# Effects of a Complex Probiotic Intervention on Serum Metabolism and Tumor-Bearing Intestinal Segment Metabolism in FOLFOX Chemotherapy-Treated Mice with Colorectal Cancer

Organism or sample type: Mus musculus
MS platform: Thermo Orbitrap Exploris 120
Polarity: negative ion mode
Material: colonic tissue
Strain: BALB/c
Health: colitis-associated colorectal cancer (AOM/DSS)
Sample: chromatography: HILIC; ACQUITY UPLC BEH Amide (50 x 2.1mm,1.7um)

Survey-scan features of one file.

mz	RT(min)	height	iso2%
181.050	1.47	1.8e5	-
174.022	1.47	1.7e5	-
100.029	1.50	2.8e5	-
107.050	1.50	2.1e5	-
816.575	1.50	2.1e5	-
356.094	1.50	1.4e5	-
162.042	1.51	4.2e5	-
374.174	1.51	3.4e5	-
243.170	1.53	1.3e6	-
443.255	1.53	5.5e5	35
263.139	1.53	4.4e5	-
437.170	1.53	3.8e5	-
543.317	1.53	1.7e5	-
167.034	1.53	1.5e5	-
412.147	1.53	1.3e5	-
157.980	1.53	1.3e5	-
467.300	1.54	1.2e6	-
155.983	1.54	3.3e5	-
410.150	1.54	3.2e5	-
470.275	1.54	2.9e5	-
191.078	1.54	2.8e5	-
99.021	1.54	2.6e5	-
305.054	1.54	2.6e5	-
171.957	1.54	1.5e5	-
257.042	1.54	1.4e5	-
161.913	1.54	1.3e5	-
105.039	1.54	1.2e5	-
407.279	1.55	8.7e5	-
224.961	1.55	6.6e5	-
261.127	1.55	6.0e5	-
240.935	1.55	3.3e5	-
261.043	1.55	2.8e5	-
197.942	1.55	2.4e5	-
101.034	1.55	2.3e5	-
332.072	1.55	2.2e5	-
192.033	1.55	2.1e5	-
503.266	1.55	1.9e5	-
372.212	1.55	1.3e5	-
221.066	1.55	1.3e5	-
290.051	1.56	6.3e5	-
141.980	1.56	5.2e5	-
334.086	1.56	4.2e5	-
506.310	1.56	1.5e5	-
434.302	1.56	1.4e5	-
178.050	1.57	8.7e5	-
289.067	1.57	4.6e5	-
87.045	1.57	3.8e5	-
272.041	1.57	3.3e5	-
257.014	1.57	2.9e5	-
374.124	1.57	2.4e5	-
139.092	1.57	2.4e5	-
188.092	1.57	2.3e5	-
283.190	1.57	2.1e5	-
524.317	1.57	2.0e5	-
213.066	1.57	2.0e5	-
160.993	1.57	1.7e5	-
320.069	1.57	1.4e5	-
188.012	1.57	1.4e5	-
102.032	1.58	1.2e6	-
182.075	1.58	9.0e5	-
845.629	1.58	8.5e5	-
847.639	1.58	6.7e5	39
241.040	1.58	6.3e5	-
268.059	1.58	5.9e5	-
375.108	1.58	5.1e5	-
265.084	1.58	4.7e5	-
219.058	1.58	4.4e5	-
276.072	1.58	4.2e5	-
219.038	1.58	3.0e5	-
304.095	1.58	3.0e5	-
284.033	1.58	2.7e5	-
311.167	1.58	2.6e5	-
408.282	1.58	2.4e5	-
243.037	1.58	2.1e5	-
225.070	1.58	1.6e5	-
309.106	1.58	1.5e5	-
843.611	1.58	1.4e5	-
281.059	1.58	1.3e5	-
221.055	1.58	1.2e5	-
202.054	1.58	1.2e5	-
180.027	1.59	6.5e5	-
285.206	1.59	4.8e5	-
131.034	1.59	4.4e5	-
176.038	1.59	3.7e5	-
224.048	1.59	3.2e5	-
180.033	1.59	2.7e5	-
103.030	1.59	2.7e5	-
458.347	1.59	2.6e5	-
294.077	1.59	2.5e5	-
844.612	1.59	2.4e5	-
281.082	1.59	2.0e5	-
256.012	1.59	1.9e5	-
180.077	1.59	1.6e5	-
908.684	1.59	1.6e5	-
310.115	1.59	1.3e5	-
869.673	1.60	1.4e6	-
871.689	1.60	9.4e5	11
872.648	1.60	8.8e5	-
874.661	1.60	6.6e5	-
159.029	1.60	5.1e5	-
172.097	1.60	3.3e5	-
98.030	1.60	2.5e5	-
357.097	1.60	2.4e5	-
406.196	1.60	1.7e5	-
354.039	1.60	1.7e5	-
870.630	1.60	1.5e5	-
227.128	1.60	1.4e5	-
215.032	1.60	1.3e5	-
98.026	1.61	1.2e6	-
333.111	1.61	6.7e5	-
273.006	1.61	4.7e5	-
185.038	1.61	3.7e5	-
396.107	1.61	3.6e5	-
103.039	1.61	3.5e5	-
818.593	1.61	3.4e5	-
843.658	1.61	3.1e5	-
295.061	1.61	3.0e5	-
143.991	1.61	2.7e5	-
446.181	1.61	2.3e5	-
469.192	1.61	2.2e5	-
403.084	1.61	1.4e5	-
117.055	1.63	1.4e6	-
98.029	1.63	3.9e5	-
764.596	1.63	3.8e5	-
867.657	1.63	2.9e5	-
380.028	1.63	1.4e5	-
145.086	1.63	1.3e5	-
201.012	1.63	1.2e5	-
199.037	1.64	7.1e5	-
240.035	1.64	4.2e5	-
142.025	1.64	4.2e5	-
201.034	1.64	2.2e5	-
208.060	1.64	2.1e5	-
277.050	1.64	1.9e5	-
97.040	1.64	1.7e5	-
197.807	1.64	1.7e5	-
324.122	1.64	1.5e5	-
817.597	1.64	1.3e5	-
269.248	1.64	1.2e5	-
155.020	1.65	4.1e5	-
841.642	1.65	2.5e5	-
219.977	1.65	2.1e5	-
163.061	1.65	2.1e5	-
236.991	1.65	1.8e5	-
259.038	1.65	1.3e5	-
151.039	1.66	8.4e5	-
114.019	1.66	5.2e5	-
815.626	1.66	4.3e5	29
849.530	1.66	3.5e5	-
107.050	1.66	3.1e5	-
72.009	1.66	2.1e5	-
405.263	1.66	1.8e5	-
248.012	1.66	1.8e5	-
218.005	1.66	1.7e5	-
413.275	1.66	1.5e5	-
293.064	1.66	1.3e5	-
195.810	1.66	1.3e5	-
257.088	1.66	1.3e5	-
84.620	1.67	6.5e5	-
253.048	1.67	4.3e5	-
822.511	1.67	3.5e5	52
546.391	1.67	3.2e5	-
853.606	1.67	3.2e5	-
275.031	1.67	2.4e5	-
381.096	1.67	2.2e5	-
802.599	1.67	2.2e5	-
296.099	1.67	2.0e5	-
112.015	1.67	1.9e5	-
364.069	1.67	1.9e5	-
272.056	1.67	1.8e5	-
213.087	1.67	1.6e5	-
158.082	1.67	1.6e5	-
226.030	1.67	1.5e5	-
203.999	1.67	1.3e5	-
787.595	1.68	1.5e6	-
115.040	1.68	1.0e6	-
177.040	1.68	7.4e5	-
792.584	1.68	6.8e5	15
790.569	1.68	5.5e5	-
382.080	1.68	5.1e5	-
838.485	1.68	3.0e5	34
235.973	1.68	2.9e5	-
892.618	1.68	2.7e5	-
148.043	1.68	2.7e5	-
228.027	1.68	2.5e5	-
187.097	1.68	2.0e5	-
811.467	1.68	1.2e5	-
789.610	1.69	1.4e6	-
453.153	1.69	6.2e5	-
88.004	1.69	5.3e5	-
327.134	1.69	4.1e5	-
865.505	1.69	3.3e5	-
197.056	1.69	2.7e5	-
142.050	1.69	2.7e5	-
837.594	1.69	2.2e5	-
166.062	1.69	2.1e5	-
795.493	1.69	1.9e5	-
231.044	1.69	1.6e5	-
211.027	1.69	1.4e5	-
724.523	1.69	1.2e5	-
361.124	1.70	1.5e6	-
763.553	1.70	1.5e6	-
800.589	1.70	1.4e6	-
366.134	1.70	7.3e5	-
203.022	1.70	3.5e5	-
84.951	1.70	3.0e5	-
81.949	1.70	2.4e5	-
786.575	1.70	2.2e5	-
875.573	1.70	2.2e5	-
845.556	1.70	2.0e5	-
113.024	1.70	2.0e5	-
862.531	1.70	1.7e5	-
420.124	1.70	1.5e5	-
616.469	1.70	1.4e5	-
841.566	1.70	1.3e5	-
365.138	1.70	1.2e5	-
518.360	1.71	1.1e6	-
84.620	1.71	1.1e6	-
803.588	1.71	9.0e5	-
762.540	1.71	8.2e5	-
805.600	1.71	7.7e5	66
843.583	1.71	7.7e5	-
735.519	1.71	6.7e5	-
84.732	1.71	4.5e5	-
859.556	1.71	4.5e5	-
154.050	1.71	3.8e5	-
775.595	1.71	2.7e5	-
155.001	1.73	1.5e6	-
110.975	1.73	1.4e6	-
374.075	1.73	1.1e6	-
813.540	1.73	6.0e5	-
687.546	1.73	3.8e5	-
138.055	1.73	3.0e5	-
347.108	1.73	2.9e5	-
846.558	1.73	2.4e5	-
835.511	1.73	2.2e5	-
325.067	1.73	1.9e5	-
751.545	1.73	1.9e5	-
172.957	1.73	1.7e5	-
184.061	1.73	1.6e5	-
120.020	1.73	1.5e5	-
798.575	1.73	1.5e5	-
630.378	1.73	1.4e5	-
328.235	1.73	1.4e5	-
492.344	1.74	1.4e6	-
747.563	1.74	9.4e5	-
146.027	1.74	7.5e5	-
626.344	1.74	7.3e5	17
979.629	1.74	3.0e5	-
162.023	1.74	2.9e5	-
455.176	1.74	2.8e5	-
454.118	1.74	1.9e5	-
516.343	1.74	1.3e5	-
148.007	1.75	1.3e6	-
567.339	1.75	6.8e5	-
566.379	1.75	4.4e5	-
392.181	1.75	4.2e5	-
578.300	1.75	3.4e5	-
99.006	1.75	2.7e5	-
227.201	1.75	2.5e5	-
411.106	1.75	2.1e5	-
364.123	1.75	1.9e5	-
574.280	1.75	1.8e5	-
371.242	1.75	1.5e5	-
709.503	1.75	1.5e5	-
365.013	1.75	1.3e5	-
199.087	1.76	1.3e6	-
733.547	1.76	8.7e5	-
869.552	1.76	8.7e5	23
485.090	1.76	7.4e5	-
386.075	1.76	6.1e5	-
905.515	1.76	6.1e5	-
540.324	1.76	5.9e5	-
727.412	1.76	5.7e5	-
605.319	1.76	4.8e5	-
478.328	1.76	4.6e5	-
1164.863	1.76	3.1e5	-
183.027	1.76	2.9e5	-
666.469	1.76	2.9e5	-
86.024	1.76	2.9e5	-
164.056	1.76	2.7e5	-
646.367	1.76	2.0e5	-
158.988	1.76	1.9e5	-
112.003	1.76	1.8e5	-
552.365	1.76	1.7e5	-
379.098	1.76	1.5e5	-
125.035	1.76	1.3e5	-
514.305	1.77	1.3e6	30
130.014	1.77	1.2e6	-
563.248	1.77	7.0e5	-
476.312	1.77	6.4e5	-
604.358	1.77	6.3e5	-
656.337	1.77	5.3e5	-
520.256	1.77	4.8e5	-
867.537	1.77	4.2e5	-
423.154	1.77	4.1e5	-
653.340	1.77	4.0e5	-
740.369	1.77	3.7e5	-
549.290	1.77	3.7e5	-
562.349	1.77	3.4e5	-
664.453	1.77	3.3e5	-
193.001	1.77	3.0e5	-
742.382	1.77	2.1e5	-
566.344	1.77	2.0e5	-
756.400	1.77	1.8e5	-
636.326	1.77	1.8e5	-
149.045	1.77	1.8e5	-
119.016	1.77	1.6e5	-
101.020	1.77	1.6e5	-
234.975	1.77	1.5e5	-
248.034	1.77	1.5e5	-
309.279	1.77	1.5e5	-
189.112	1.77	1.5e5	-
607.334	1.77	1.4e5	-
725.397	1.78	1.3e6	-
909.545	1.78	9.5e5	-
293.175	1.78	9.2e5	-
486.297	1.78	8.6e5	-
528.308	1.78	8.3e5	-
547.274	1.78	8.2e5	-
526.295	1.78	7.7e5	-
527.310	1.78	5.5e5	-
546.315	1.78	5.2e5	-
907.529	1.78	5.2e5	-
640.344	1.78	4.4e5	-
620.352	1.78	4.0e5	-
577.360	1.78	3.8e5	-
581.320	1.78	3.0e5	-
562.290	1.78	2.8e5	-
949.598	1.78	2.7e5	-
536.230	1.78	2.7e5	-
655.357	1.78	2.7e5	-
219.175	1.78	2.0e5	-
642.360	1.78	1.9e5	-
179.032	1.78	1.8e5	-
221.154	1.78	1.3e5	-
654.322	1.79	1.4e6	-
544.300	1.79	1.4e6	-
941.634	1.79	1.3e6	-
98.395	1.79	7.1e5	-
144.030	1.79	6.9e5	-
73.029	1.79	6.7e5	-
911.561	1.79	5.5e5	-
275.022	1.79	5.2e5	-
98.506	1.79	3.5e5	-
843.537	1.79	3.3e5	-
947.584	1.79	3.0e5	-
562.222	1.79	2.9e5	-
98.171	1.79	2.6e5	-
693.381	1.79	2.1e5	-
967.548	1.79	2.1e5	-
360.158	1.79	2.0e5	-
484.279	1.79	2.0e5	-
252.071	1.79	2.0e5	-
272.033	1.79	1.7e5	-
209.045	1.79	1.6e5	-
74.024	1.79	1.5e5	-
206.020	1.79	1.5e5	-
578.343	1.80	1.4e6	-
525.292	1.80	1.4e6	-
560.273	1.80	8.7e5	-
915.619	1.80	8.2e5	-
83.025	1.80	5.3e5	-
111.947	1.80	4.7e5	-
636.422	1.80	4.5e5	-
638.437	1.80	4.2e5	-
104.034	1.80	3.9e5	-
95.025	1.80	3.4e5	-
473.116	1.80	2.6e5	-
389.289	1.80	2.1e5	-
981.629	1.80	2.0e5	-
161.035	1.80	1.8e5	-
356.170	1.80	1.7e5	-
641.088	1.80	1.5e5	-
79.957	1.81	1.2e6	-
181.000	1.81	9.5e5	-
488.089	1.81	6.2e5	-
871.528	1.81	5.5e5	-
923.585	1.81	5.2e5	-
190.017	1.81	4.8e5	-
855.499	1.81	4.5e5	-
921.568	1.81	3.8e5	-
524.332	1.81	3.7e5	-
536.333	1.81	3.0e5	-
169.061	1.81	2.8e5	-
112.040	1.81	2.8e5	-
95.280	1.81	2.7e5	-
214.108	1.81	1.5e5	-
236.104	1.81	1.5e5	-
523.276	1.81	1.4e5	-
253.039	1.81	1.3e5	-
499.277	1.82	1.5e6	-
518.284	1.82	1.4e6	-
448.281	1.82	9.5e5	-
521.259	1.82	9.2e5	-
534.258	1.82	7.9e5	-
897.571	1.82	5.9e5	-
610.405	1.82	4.2e5	-
931.611	1.82	4.1e5	-
502.292	1.82	3.9e5	-
